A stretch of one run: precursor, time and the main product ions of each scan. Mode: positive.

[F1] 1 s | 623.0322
540.007 -- 100
623.032 -- 94
477.989 -- 43
558.017 -- 33
475.995 -- 27
393.970 -- 22
455.985 -- 20
415.974 -- 15
413.977 -- 15
331.953 -- 15
541.006 -- 13
351.962 -- 9
457.985 -- 7
289.946 -- 6

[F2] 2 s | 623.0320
540.005 -- 100
623.031 -- 90
477.989 -- 40
558.016 -- 35
393.971 -- 24
475.993 -- 23
455.988 -- 21
413.976 -- 17
415.970 -- 16
331.955 -- 13
541.009 -- 12
351.962 -- 10
289.944 -- 8
457.983 -- 8

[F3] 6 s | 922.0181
922.027 -- 100
301.135 -- 9
302.141 -- 7
572.196 -- 6
199.090 -- 5
237.073 -- 5

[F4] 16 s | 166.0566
120.086 -- 100
103.059 -- 85
95.064 -- 69
121.090 -- 13
104.063 -- 12
149.033 -- 9
117.063 -- 9
118.068 -- 9
120.052 -- 8
141.048 -- 7
122.078 -- 6
107.064 -- 6
119.057 -- 6
132.084 -- 6

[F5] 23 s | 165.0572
120.085 -- 100
103.059 -- 73
117.061 -- 19
130.068 -- 17
95.054 -- 17
121.089 -- 11
104.064 -- 10
132.085 -- 8
121.054 -- 7
119.079 -- 6
119.049 -- 5
131.099 -- 4
131.050 -- 4
103.025 -- 4

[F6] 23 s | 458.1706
327.078 -- 100
132.104 -- 32
328.082 -- 13
276.130 -- 6
153.075 -- 5
233.036 -- 5
152.061 -- 5
154.076 -- 5
251.059 -- 4
192.047 -- 4
234.047 -- 4
142.953 -- 4
116.075 -- 4
168.093 -- 4

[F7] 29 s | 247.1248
120.085 -- 100
166.087 -- 15
201.128 -- 10
150.063 -- 9
125.072 -- 7
103.062 -- 7
122.071 -- 6
132.077 -- 6
102.930 -- 6
202.063 -- 5
134.066 -- 5
102.056 -- 5
141.107 -- 5
96.009 -- 5

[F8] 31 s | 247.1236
120.085 -- 100
122.076 -- 18
103.060 -- 14
247.120 -- 13
106.069 -- 7
120.062 -- 7
166.078 -- 6
95.066 -- 6
117.075 -- 6
149.051 -- 6
161.020 -- 6
124.094 -- 6
174.070 -- 5
183.107 -- 5

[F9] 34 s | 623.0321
540.007 -- 100
623.030 -- 94
477.988 -- 45
558.016 -- 34
475.995 -- 22
455.989 -- 22
393.968 -- 21
413.979 -- 16
415.970 -- 14
541.009 -- 14
331.952 -- 13
351.959 -- 11
289.941 -- 7
457.984 -- 6

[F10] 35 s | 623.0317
540.007 -- 100
623.031 -- 92
477.991 -- 39
558.018 -- 31
475.997 -- 26
393.968 -- 24
455.988 -- 18
413.977 -- 16
415.973 -- 13
541.010 -- 11
331.954 -- 10
351.963 -- 9
457.984 -- 8
353.955 -- 7

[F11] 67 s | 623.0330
540.007 -- 100
623.031 -- 92
477.989 -- 43
558.015 -- 32
393.971 -- 23
475.991 -- 23
455.989 -- 21
415.971 -- 17
413.977 -- 17
331.953 -- 14
541.009 -- 12
351.961 -- 10
289.944 -- 9
457.980 -- 6

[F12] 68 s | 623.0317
540.005 -- 100
623.032 -- 91
477.990 -- 36
558.016 -- 34
393.970 -- 23
475.992 -- 23
455.988 -- 22
415.973 -- 16
413.974 -- 14
541.012 -- 13
331.955 -- 10
351.957 -- 10
289.944 -- 8
457.984 -- 8

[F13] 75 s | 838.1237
622.022 -- 100
144.085 -- 34
623.031 -- 30
217.098 -- 28
539.997 -- 12
145.084 -- 10
217.053 -- 8
218.110 -- 7
146.101 -- 6
239.033 -- 6
213.060 -- 6
218.083 -- 5
622.934 -- 5
697.983 -- 5

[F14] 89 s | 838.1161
622.028 -- 100
217.096 -- 36
144.085 -- 23
623.019 -- 10
218.106 -- 6
540.006 -- 6
218.090 -- 6
621.905 -- 5
623.992 -- 4
145.086 -- 4
477.992 -- 4
239.097 -- 3
621.822 -- 3
173.106 -- 3

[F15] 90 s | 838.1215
622.032 -- 100
217.096 -- 31
144.084 -- 27
623.027 -- 15
218.103 -- 5
218.071 -- 3
621.794 -- 3
217.042 -- 3
145.092 -- 2
624.023 -- 2
557.988 -- 2
188.071 -- 2
644.022 -- 2

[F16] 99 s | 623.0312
540.006 -- 100
623.033 -- 91
477.989 -- 41
558.016 -- 34
393.970 -- 24
475.995 -- 24
455.988 -- 23
413.975 -- 16
541.010 -- 14
415.971 -- 13
331.953 -- 13
351.961 -- 10
457.981 -- 7
289.945 -- 7

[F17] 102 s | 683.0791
622.032 -- 100
539.998 -- 12
623.016 -- 11
373.071 -- 5
477.975 -- 5
355.198 -- 5
357.062 -- 5
353.937 -- 5
415.042 -- 4

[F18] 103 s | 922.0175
922.017 -- 100
301.142 -- 16
789.997 -- 8

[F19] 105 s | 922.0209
922.018 -- 100
301.138 -- 15
644.005 -- 7
622.024 -- 6
483.286 -- 6
284.935 -- 6
478.500 -- 6

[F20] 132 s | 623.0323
540.005 -- 100
623.032 -- 84
477.989 -- 40
558.017 -- 33
455.985 -- 22
475.992 -- 21
393.970 -- 20
413.978 -- 16
415.972 -- 14
331.954 -- 11
541.010 -- 11
351.959 -- 10
289.945 -- 7
478.987 -- 6

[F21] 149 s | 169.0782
169.078 -- 100
115.060 -- 30
140.052 -- 7
141.062 -- 7
130.067 -- 6
142.063 -- 6
121.076 -- 6

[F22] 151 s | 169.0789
169.079 -- 100
115.056 -- 13
142.065 -- 10
140.045 -- 4

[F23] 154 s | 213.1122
185.073 -- 100
186.078 -- 12
167.066 -- 11
140.053 -- 8
195.056 -- 5
213.116 -- 4
137.065 -- 3

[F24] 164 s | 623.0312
540.005 -- 100
623.032 -- 89
477.989 -- 39
558.016 -- 34
393.971 -- 24
475.994 -- 22
455.988 -- 21
415.971 -- 16
413.976 -- 16
331.952 -- 14
541.006 -- 13
351.963 -- 11
353.952 -- 6
289.947 -- 6

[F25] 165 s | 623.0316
540.006 -- 100
623.032 -- 86
477.990 -- 39
558.016 -- 35
475.992 -- 26
393.970 -- 21
455.986 -- 20
413.974 -- 16
415.971 -- 14
331.954 -- 13
541.008 -- 13
351.959 -- 11
289.945 -- 10
457.987 -- 7

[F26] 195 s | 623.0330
540.005 -- 100
623.033 -- 97
477.991 -- 41
558.014 -- 39
475.995 -- 24
393.970 -- 24
455.988 -- 22
415.971 -- 17
541.008 -- 15
413.979 -- 13
331.953 -- 11
351.960 -- 11
289.943 -- 10
290.930 -- 7

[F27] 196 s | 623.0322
540.007 -- 100
623.032 -- 91
477.988 -- 41
558.019 -- 35
393.970 -- 24
475.990 -- 22
455.988 -- 21
413.976 -- 17
541.012 -- 14
331.954 -- 13
415.971 -- 13
351.959 -- 9
289.944 -- 8
559.014 -- 6

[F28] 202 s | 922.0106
922.019 -- 100
301.143 -- 9
349.054 -- 6
159.067 -- 5

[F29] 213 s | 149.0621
105.038 -- 100
106.040 -- 13
149.064 -- 10

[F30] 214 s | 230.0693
149.062 -- 100
105.038 -- 69
215.023 -- 31
150.067 -- 30
106.041 -- 11
178.998 -- 8
197.014 -- 6
216.034 -- 6
198.124 -- 6
181.042 -- 5
186.075 -- 4
158.101 -- 4
98.065 -- 4
155.026 -- 4

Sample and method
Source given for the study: animalia
Instrument: maXis
Preparation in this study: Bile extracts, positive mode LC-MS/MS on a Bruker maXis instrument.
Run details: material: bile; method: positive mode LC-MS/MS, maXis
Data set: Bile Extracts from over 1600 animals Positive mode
